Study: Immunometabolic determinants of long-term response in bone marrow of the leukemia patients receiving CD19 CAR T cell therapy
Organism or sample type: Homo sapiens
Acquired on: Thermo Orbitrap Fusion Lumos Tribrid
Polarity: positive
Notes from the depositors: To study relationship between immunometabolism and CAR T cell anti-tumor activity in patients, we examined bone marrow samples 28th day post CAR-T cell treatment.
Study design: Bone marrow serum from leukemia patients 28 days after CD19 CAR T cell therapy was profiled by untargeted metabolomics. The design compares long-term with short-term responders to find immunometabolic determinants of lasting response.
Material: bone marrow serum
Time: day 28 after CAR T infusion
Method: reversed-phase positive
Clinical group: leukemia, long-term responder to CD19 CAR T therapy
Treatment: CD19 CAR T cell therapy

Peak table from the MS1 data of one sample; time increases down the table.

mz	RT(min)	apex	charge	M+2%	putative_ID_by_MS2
185.9835	11.03	2.1e7	1	-
337.1672	11.03	2.0e7	-	-
144.9569	11.03	1.1e7	-	-
339.1626	11.03	7.0e6	1	20
256.2635	11.05	1.2e7	1	-
144.9822	11.05	7.8e6	-	-
139.9879	11.07	3.4e7	-	-
141.9833	11.07	1.3e7	1	14
532.2514	11.08	3.8e7	1	-
359.7436	11.09	9.7e7	2	-
359.2442	11.09	3.9e7	-	-
524.8823	11.09	3.7e7	2	-
235.1324	11.09	2.7e7	-	-
235.6316	11.09	2.5e7	2	-
353.2663	11.09	1.7e7	1	-
190.9987	11.09	1.6e7	-	-
313.2740	11.09	1.6e7	1	-	C19H37O3+
524.3824	11.09	1.2e7	-	-
175.9546	11.09	1.1e7	-	-
496.3398	11.09	1.0e7	1	6	LPC 16:0, C24H50NO7P [M+H]+
596.3492	11.09	6.7e6	1	-
759.5723	11.09	6.0e6	-	-
480.2494	11.10	9.0e6	1	-
331.2843	11.10	7.0e6	1	-
690.0211	11.10	6.9e6	2	-
504.2650	11.10	6.4e6	1	-
112.0179	11.14	1.7e7	-	-
100.5099	11.14	1.7e7	-	-
184.9857	11.14	1.4e7	1	44
140.9857	11.14	1.3e7	-	-
524.3710	11.14	6.4e6	1	-	LPC 18:0, C26H54NO7P [M+H]+
554.1757	11.18	1.6e7	1	37
371.1011	11.18	1.5e7	1	19
385.7593	11.18	1.2e7	2	-
385.2597	11.18	7.4e6	-	-
355.0699	11.18	7.2e6	1	-
491.3708	11.20	6.5e6	-	-
532.2515	11.23	9.2e7	1	5
112.0179	11.23	1.6e7	-	-
124.0869	11.23	7.0e6	-	-	C6H10N3+
521.4198	11.24	3.0e7	1	7
561.4124	11.24	1.8e7	1	-
469.3886	11.24	1.4e7	1	-	C28H53O5+
503.4094	11.24	6.2e6	1	-
144.9822	11.26	9.6e6	-	-
563.4278	11.26	1.7e7	1	-
100.5100	11.32	1.3e7	-	-
124.0869	11.33	7.3e6	-	-	C6H10N3+
469.3887	11.35	7.5e6	1	-	C28H53O5+
123.0804	11.35	6.1e6	-	-
491.3707	11.36	8.9e6	1	-
563.4280	11.37	4.7e7	1	6
395.2204	11.37	6.2e6	1	34
124.0869	11.41	2.7e7	-	-	C6H10N3+
455.3344	11.42	1.2e7	1	-
264.1595	11.43	5.0e7	1	2	C15H22NO3+
380.2093	11.43	6.9e6	1	40
563.4279	11.44	3.1e7	1	-
141.9833	11.44	7.5e6	-	-
615.4594	11.45	1.0e7	1	-
550.6284	11.48	4.8e7	1	9
141.9833	11.49	7.3e6	-	-
124.0869	11.49	6.3e6	-	-	C6H10N3+
585.2701	11.58	8.2e7	1	7
299.1392	11.59	4.7e7	1	2
124.0869	11.59	3.0e7	-	-	C6H10N3+
583.2550	11.59	1.2e7	-	-
581.2396	11.59	7.2e6	1	-
584.2625	11.60	2.8e7	-	-
563.4281	11.61	1.3e7	1	-
387.7750	11.65	1.6e7	2	-
387.2755	11.65	7.5e6	-	-
381.2975	11.66	2.1e7	1	-
566.9293	11.66	1.1e7	2	-
341.3050	11.66	1.1e7	1	-	C21H41O3+
359.3156	11.66	7.9e6	1	-	MG 18:0, C21H42O4 [M+H]+
628.1948	11.69	2.4e7	1	40
656.2261	11.69	6.3e6	1	38
122.0964	11.71	6.6e6	-	-	C8H12N+
577.4824	11.72	7.5e6	1	-	C36H65O5+
124.0869	11.73	2.9e7	-	-	C6H10N3+
124.0869	11.77	4.7e7	1	-	C6H10N3+
617.4749	11.80	1.4e7	1	-
122.0964	11.81	6.1e6	-	-	C8H12N+
122.0964	11.86	6.5e6	-	-	C8H12N+
144.9822	11.87	1.4e7	-	-
146.9803	11.87	6.8e6	-	-
124.0869	11.98	3.2e7	1	-	C6H10N3+
504.3600	12.01	6.8e6	1	-
619.4907	12.09	2.0e7	-	-	C36H68NaO6+
122.0964	12.13	7.1e6	-	-	C8H12N+
620.4941	12.15	7.3e6	-	-
663.4538	12.21	9.0e7	1	11
680.4799	12.21	1.4e7	1	13
607.3912	12.22	7.0e6	1	11	C38H56O4P+
708.5114	12.26	8.5e7	1	14
702.2135	12.26	1.8e7	1	47
685.4353	12.26	6.5e6	1	13
122.0964	12.32	7.9e6	-	-	C8H12N+
124.0869	12.34	5.9e7	1	-	C6H10N3+
122.0964	12.35	7.5e6	-	-	C8H12N+
338.3419	12.39	2.2e7	1	2	C22H44NO+
122.0964	12.43	6.7e6	-	-	C8H12N+
124.0869	12.48	3.9e7	1	-	C6H10N3+
122.0964	12.53	7.3e6	-	-	C8H12N+
537.5354	12.55	8.3e6	1	7
124.0869	12.58	4.2e7	1	-	C6H10N3+
369.3515	12.71	9.0e6	1	-	C27H45+
123.0804	12.72	6.4e6	-	-	C8H11O+
619.4907	12.73	7.3e6	1	11
124.0869	12.84	3.5e7	1	-	C6H10N3+
247.1667	12.95	1.1e7	1	-
122.0964	12.95	1.1e7	1	-	C8H12N+
124.0757	12.97	7.7e6	-	-
194.1176	12.97	6.4e6	-	-
125.9722	13.00	2.1e7	-	-
332.9164	13.00	1.4e7	-	-
295.8820	13.00	1.0e7	-	-
127.9676	13.00	8.4e6	-	-
178.2873	13.00	7.8e6	-	-
190.9782	13.00	7.5e6	-	-
665.6735	13.00	7.3e6	-	-
309.9005	13.00	6.5e6	-	-
187.9810	13.00	6.3e6	-	-
158.9858	13.00	6.2e6	-	-
139.9879	13.01	8.9e8	1	39
184.9857	13.01	5.0e8	1	40
100.5099	13.01	3.0e8	-	-
140.9956	13.01	1.5e8	1	42
292.8878	13.01	1.4e8	-	-
143.9589	13.01	1.2e8	-	-
111.5217	13.01	5.5e7	-	-
333.9142	13.01	5.5e7	-	-
145.9544	13.01	5.0e7	-	-
143.9808	13.01	4.6e7	-	-
291.8900	13.01	4.3e7	-	-
161.9695	13.01	3.5e7	-	-
116.9718	13.01	3.3e7	-	-
207.0175	13.01	2.9e7	1	46
100.9669	13.01	2.7e7	-	-
188.9786	13.01	2.7e7	-	-
310.8983	13.01	2.1e7	-	-
100.9566	13.01	2.0e7	-	-
335.9098	13.01	1.8e7	-	-
101.0115	13.01	1.5e7	-	-
163.9650	13.01	1.3e7	-	-
131.5335	13.01	1.2e7	-	-
102.5084	13.01	1.2e7	-	-
413.8216	13.01	1.0e7	-	-
412.8235	13.01	9.5e6	-	-
441.8160	13.01	8.2e6	-	-
114.0165	13.01	8.1e6	-	-
666.6714	13.01	8.0e6	-	-
296.8807	13.01	7.4e6	-	-
147.9520	13.01	7.2e6	-	-
664.6755	13.01	7.0e6	-	-
561.7520	13.01	6.3e6	-	-
111.0202	13.02	5.9e8	1	6
100.0112	13.02	5.7e8	1	-
112.0179	13.02	2.4e8	-	-
140.9857	13.02	2.0e8	1	8
144.9568	13.02	1.5e8	1	2
293.8855	13.02	1.0e8	-	-
116.9619	13.02	1.0e8	1	14
157.9885	13.02	6.5e7	-	-
115.9640	13.02	5.3e7	1	43
294.8832	13.02	4.9e7	-	-
101.5086	13.02	4.0e7	-	-
311.8962	13.02	3.5e7	-	-
165.9909	13.02	3.3e7	1	38
156.9906	13.02	1.7e7	-	-
208.0153	13.02	1.4e7	1	-
101.0100	13.02	1.1e7	-	-
108.5175	13.02	9.4e6	-	-
414.8193	13.02	7.1e6	-	-
312.8939	13.02	6.9e6	-	-
562.7499	13.02	6.8e6	-	-
185.9834	13.02	2.0e8	-	-
111.5191	13.02	1.8e8	1	-
162.9674	13.02	2.2e7	-	-
166.9888	13.02	1.8e7	-	-
125.9622	13.02	6.8e6	-	-
100.9669	13.04	2.5e7	-	-
334.9120	13.04	1.6e8	-	-
117.9697	13.04	9.8e6	-	-
186.9864	13.05	1.1e7	-	-
100.5100	13.06	2.5e8	-	-
264.1594	13.07	8.0e7	1	2	C15H22NO3+
101.5091	13.08	1.3e7	-	-
144.9821	13.08	8.7e6	-	-
274.9148	13.12	9.1e6	-	-
125.9862	13.13	1.6e7	-	-
167.0128	13.13	9.3e6	-	-
102.0337	13.13	8.0e6	-	-
349.1076	13.13	6.9e6	2	-
348.6083	13.14	7.5e6	-	-
111.5220	13.15	1.2e7	-	-
599.2637	13.15	6.5e6	1	14
297.6462	13.16	3.2e7	2	-
297.1470	13.16	2.1e7	-	-
267.6470	13.16	1.3e7	2	-
100.5127	13.16	1.2e7	-	-
306.1523	13.16	8.4e6	-	-
758.5689	13.16	6.8e6	-	-	PC 34:2, C42H80NO8P [M+H]+
100.5099	13.18	4.0e7	-	-
115.9641	13.18	1.0e7	-	-
524.7994	13.18	9.9e6	2	-
524.2995	13.18	6.4e6	-	-
223.9885	13.20	7.1e6	-	-
496.3399	13.21	3.2e8	1	5	LPC 16:0, C24H50NO7P [M+H]+
991.6711	13.22	7.0e6	1	21	C48H101N2O14P2+
518.3216	13.23	7.9e6	1	-	LPC 16:0, C24H50NO7P [M+Na]+
165.9829	13.24	6.7e6	-	-
522.3552	13.37	2.4e7	1	-	LPC 18:1, C26H52NO7P [M+H]+
110.0201	13.44	7.4e6	-	-
154.9903	13.53	1.4e7	1	-
182.9853	13.53	8.8e6	1	-
113.9637	13.54	3.4e7	1	-
141.9586	13.54	1.2e7	1	-
128.9508	13.54	8.3e6	-	-
128.9507	13.59	8.9e6	-	-
169.9773	13.59	8.9e6	-	-
186.9563	13.63	1.2e7	-	-
282.9105	13.67	7.0e6	1	-
258.8866	13.83	8.7e6	1	3
139.9822	13.88	6.5e6	-	-
137.9875	13.88	5.9e6	-	-
158.9613	13.89	4.3e7	1	-
113.9636	13.89	1.8e7	-	-
128.9507	13.89	8.8e6	-	-
137.9873	13.93	6.0e6	-	-
113.9637	14.03	1.4e7	-	-
162.9981	14.10	6.2e6	1	-
113.9637	14.18	1.2e7	-	-
190.9931	14.18	7.0e6	1	8
113.9636	14.43	9.1e6	-	-
139.9822	14.69	2.1e7	-	-
113.9636	14.70	7.4e6	-	-
113.9638	14.73	6.6e6	-	-
113.9637	14.85	6.2e6	-	-
139.9822	14.88	2.4e7	-	-
